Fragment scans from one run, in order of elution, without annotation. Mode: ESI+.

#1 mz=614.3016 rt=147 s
m/z,Intensity
245.110,100
127.085,66
155.079,63
216.095,54
283.172,49
614.305,42
527.274,42
105.064,42
273.116,27
129.100,25
244.126,24
110.070,23
70.064,22
466.272,19
235.116,18
506.758,18
181.057,17
486.240,17
186.122,17
199.068,16
213.121,14
528.281,14

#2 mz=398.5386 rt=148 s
m/z,Intensity
127.085,100
70.064,76
155.079,55
156.075,46
98.059,43
126.053,42
253.126,38
195.110,27
235.116,26
115.085,22
226.115,21
110.070,20
374.690,18
167.115,17
112.085,12
386.209,12
198.120,12
271.148,11
252.131,11
197.100,11
254.125,11
382.178,10

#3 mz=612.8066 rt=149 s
m/z,Intensity
127.085,100
612.807,79
155.079,76
466.271,46
213.120,39
584.297,17
254.157,17
70.064,15
226.116,14
467.274,14
535.771,13
584.797,11
252.130,10
269.157,10
380.187,10
605.272,9
536.271,8
128.088,8
369.220,7
110.070,7
156.082,7
603.326,6

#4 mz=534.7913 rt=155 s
m/z,Intensity
155.080,100
127.085,77
380.226,51
244.127,39
283.174,34
126.054,29
195.111,25
252.132,23
70.065,20
477.279,18
526.294,16
129.101,16
98.059,14
167.116,13
381.229,12
186.122,12
349.184,11
360.703,11
457.754,10
409.228,10
156.083,9
312.176,9

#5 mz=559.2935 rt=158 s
m/z,Intensity
155.080,100
127.086,68
244.127,42
252.132,29
219.111,22
380.226,22
126.054,21
195.111,20
247.106,17
407.223,16
70.065,16
283.174,16
349.184,15
310.173,12
358.190,11
167.116,11
455.241,11
129.101,10
237.121,10
213.122,10
147.075,10
472.252,10

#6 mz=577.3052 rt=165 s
m/z,Intensity
155.080,100
127.086,70
500.269,30
403.217,26
252.133,25
500.770,19
451.743,16
126.054,15
195.111,13
354.690,12
403.719,12
70.065,12
349.185,11
213.122,10
452.244,9
156.083,9
167.117,8
226.117,7
551.290,7
98.059,6
483.266,6
577.301,6

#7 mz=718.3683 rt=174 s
m/z,Intensity
482.229,100
266.152,77
284.163,75
502.291,67
383.160,63
500.240,50
167.083,48
365.149,47
185.094,43
613.324,41
464.218,36
397.248,33
483.232,26
718.368,26
454.234,22
595.314,22
369.253,20
256.168,20
503.294,20
436.223,19
157.098,19
401.170,19

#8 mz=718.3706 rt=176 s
m/z,Intensity
482.231,100
266.153,87
284.164,82
383.160,63
167.084,62
502.293,62
185.094,55
365.150,52
500.241,44
464.220,38
613.327,35
397.249,35
483.234,26
157.099,25
296.129,23
454.235,23
718.370,20
256.168,20
401.172,19
369.254,19
436.224,18
238.158,18

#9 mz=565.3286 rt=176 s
m/z,Intensity
244.132,100
451.273,62
208.110,48
322.179,41
129.104,37
396.229,33
354.218,33
70.066,32
186.126,30
226.123,29
147.078,29
548.322,23
347.702,21
396.732,20
339.204,20
556.322,19
181.099,19
195.115,19
126.056,19
276.175,19
452.277,18
127.088,18

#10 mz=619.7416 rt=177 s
m/z,Intensity
86.098,100
226.085,96
294.149,81
311.176,61
181.063,60
391.167,57
339.171,53
328.119,52
84.046,50
148.062,49
198.090,45
412.190,41
244.096,37
444.216,35
345.145,35
559.244,32
408.194,29
301.155,28
356.114,28
228.137,28
359.125,26
542.218,26

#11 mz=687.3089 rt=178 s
m/z,Intensity
136.077,100
249.164,83
277.159,58
279.102,31
411.157,28
248.091,26
133.062,19
251.106,17
250.166,16
687.307,11
278.161,10
137.081,10
555.252,8
231.065,8
440.224,7
412.159,7
86.098,6
394.132,6
393.145,5
392.188,5
280.104,5
230.080,5

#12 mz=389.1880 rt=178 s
m/z,Intensity
159.094,100
130.067,81
116.072,57
156.083,43
203.105,30
170.062,29
132.082,24
257.095,19
201.105,16
160.096,13
229.099,12
131.070,12
174.094,11
183.094,10
187.090,9
228.116,9
213.089,8
246.127,8
167.084,7
157.086,7
185.095,6
142.067,6

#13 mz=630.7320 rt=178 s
m/z,Intensity
86.098,100
226.086,91
226.123,68
339.170,67
311.177,65
148.062,65
294.149,63
181.064,57
84.045,57
70.067,46
573.229,45
155.084,43
466.198,43
367.130,41
391.167,41
582.250,40
328.120,39
127.089,38
345.146,36
581.226,35
408.193,34
453.214,29

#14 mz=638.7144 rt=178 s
m/z,Intensity
589.726,100
590.224,58
368.123,36
226.121,25
502.199,24
592.735,24
332.128,20
502.697,20
461.174,19
525.202,18
590.727,18
581.217,17
155.084,17
460.682,17
525.707,15
244.135,14
84.046,14
70.066,14
516.197,13
452.168,13
580.718,12
516.696,12

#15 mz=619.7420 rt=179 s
m/z,Intensity
86.098,100
226.122,84
226.086,61
84.046,57
328.117,50
181.064,48
70.066,46
148.062,46
294.149,45
345.144,45
412.189,42
540.013,42
559.244,41
444.215,36
301.155,36
244.096,36
391.166,36
155.084,35
227.071,34
356.114,31
409.180,30
199.075,30

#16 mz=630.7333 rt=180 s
m/z,Intensity
226.122,100
86.098,92
155.084,82
127.088,65
148.061,58
573.724,46
297.162,46
70.066,41
409.178,41
466.198,39
115.088,39
312.159,36
367.125,35
581.228,35
198.126,35
244.134,34
340.158,33
583.248,32
228.137,31
244.096,31
337.156,28
454.201,28

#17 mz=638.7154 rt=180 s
m/z,Intensity
226.122,100
590.217,96
155.083,83
127.088,60
590.718,58
70.066,56
115.088,31
195.114,30
84.046,29
198.127,27
252.138,26
169.099,26
141.104,26
354.182,25
283.144,24
581.708,24
337.155,23
503.192,23
167.120,21
526.194,20
297.159,19
461.175,19

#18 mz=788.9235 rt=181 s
m/z,Intensity
226.122,100
155.084,86
451.273,52
127.088,50
297.160,44
610.340,37
610.675,35
252.138,34
354.184,26
349.192,26
115.088,26
70.066,24
354.217,23
709.391,22
611.009,21
708.390,21
674.336,20
195.116,19
337.155,18
198.126,18
452.274,15
126.056,15

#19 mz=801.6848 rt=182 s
m/z,Intensity
155.083,100
656.362,93
656.029,77
226.122,66
127.089,61
656.696,55
514.259,52
451.273,51
252.138,43
349.192,35
183.152,34
354.183,34
674.335,34
195.116,33
514.760,26
126.057,26
548.328,26
657.031,26
354.218,25
748.396,24
70.067,23
562.786,18

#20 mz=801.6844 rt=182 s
m/z,Intensity
155.084,100
656.361,86
656.027,66
226.122,63
127.088,56
451.274,54
656.696,45
514.259,45
252.138,40
183.152,37
349.192,36
354.182,33
126.057,32
70.066,31
674.336,29
195.116,29
548.327,27
514.760,26
354.219,23
748.395,23
167.120,19
657.030,19

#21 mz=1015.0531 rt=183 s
m/z,Intensity
1015.052,100
155.084,35
244.133,21
791.452,21
548.327,19
127.088,17
937.512,14
252.138,13
938.015,13
792.456,10
938.515,9
451.275,9
349.191,8
549.330,6
694.397,6
389.189,6
777.368,5
674.335,5
195.115,4
226.122,4
1001.592,4
429.253,4

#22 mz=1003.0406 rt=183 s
m/z,Intensity
155.084,100
1003.042,94
915.508,67
127.088,63
226.122,63
915.003,62
252.139,53
451.274,43
354.184,41
916.009,28
297.159,27
942.001,24
349.194,23
70.066,20
126.057,19
198.126,18
380.232,18
942.496,17
950.525,17
204.092,16
709.392,16
452.275,16

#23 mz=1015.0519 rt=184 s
m/z,Intensity
1015.051,100
155.083,42
548.326,22
791.453,22
244.133,18
937.511,16
252.137,16
127.088,16
938.014,14
792.454,10
451.273,9
349.193,8
938.511,7
549.326,7
674.334,6
694.397,6
1013.503,4
389.184,4
476.257,4
403.260,4
363.207,4
788.424,4

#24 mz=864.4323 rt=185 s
m/z,Intensity
476.256,100
363.171,91
266.117,90
448.262,82
696.376,71
335.175,65
533.279,61
389.183,50
477.260,32
864.431,29
275.138,27
697.381,26
718.360,25
258.112,24
147.078,23
372.157,20
449.264,19
257.129,18
243.112,18
590.298,17
534.283,17
364.174,15

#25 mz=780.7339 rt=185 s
m/z,Intensity
213.126,100
226.122,62
155.083,51
451.236,43
203.141,38
270.148,30
495.262,30
201.126,29
127.088,25
297.159,23
354.181,23
283.144,23
173.131,21
314.211,19
733.373,17
403.260,16
70.066,15
747.386,15
697.286,14
745.373,13
252.137,13
676.351,13

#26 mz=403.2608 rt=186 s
m/z,Intensity
173.131,100
86.098,44
201.126,18
203.142,11
174.134,10
128.108,5

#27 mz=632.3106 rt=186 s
m/z,Intensity
203.105,100
266.117,78
363.171,36
335.177,34
448.262,24
476.256,19
70.067,12
267.121,12
533.280,10
101.072,9
204.107,9
243.113,9
336.180,8
449.265,7
371.175,6
313.153,6
364.175,6
477.260,6
326.149,6
183.152,6
203.143,5
226.122,5

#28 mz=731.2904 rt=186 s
m/z,Intensity
548.238,100
661.324,68
433.210,50
682.300,49
304.165,46
428.147,40
682.800,35
175.121,34
556.207,25
549.241,25
662.327,23
400.152,21
199.074,20
299.103,19
683.304,18
731.288,18
286.107,16
703.277,16
382.141,15
410.137,14
115.051,14
230.081,14

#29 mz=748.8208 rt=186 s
m/z,Intensity
548.238,100
345.109,78
661.323,75
433.209,68
173.058,66
175.122,64
230.080,64
304.165,63
549.237,38
226.121,31
432.144,29
145.063,27
748.819,25
203.070,23
543.176,22
662.324,21
70.067,21
327.098,19
701.282,19
314.105,18
414.132,18
337.155,18

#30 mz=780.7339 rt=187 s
m/z,Intensity
213.126,100
155.084,67
226.122,65
451.235,47
495.263,37
270.149,31
354.181,28
127.088,26
297.160,24
733.371,22
283.144,21
340.202,19
745.371,16
747.384,15
252.138,14
214.130,14
266.118,14
115.088,14
676.350,13
266.154,11
452.237,11
195.115,10

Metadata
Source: Homo sapiens
Instrument: maXis
Study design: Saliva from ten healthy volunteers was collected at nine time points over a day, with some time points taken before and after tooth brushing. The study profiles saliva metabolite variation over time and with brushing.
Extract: methanol
Time: time point 9
Material: saliva
Data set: SEED - Saliva Metabolomics
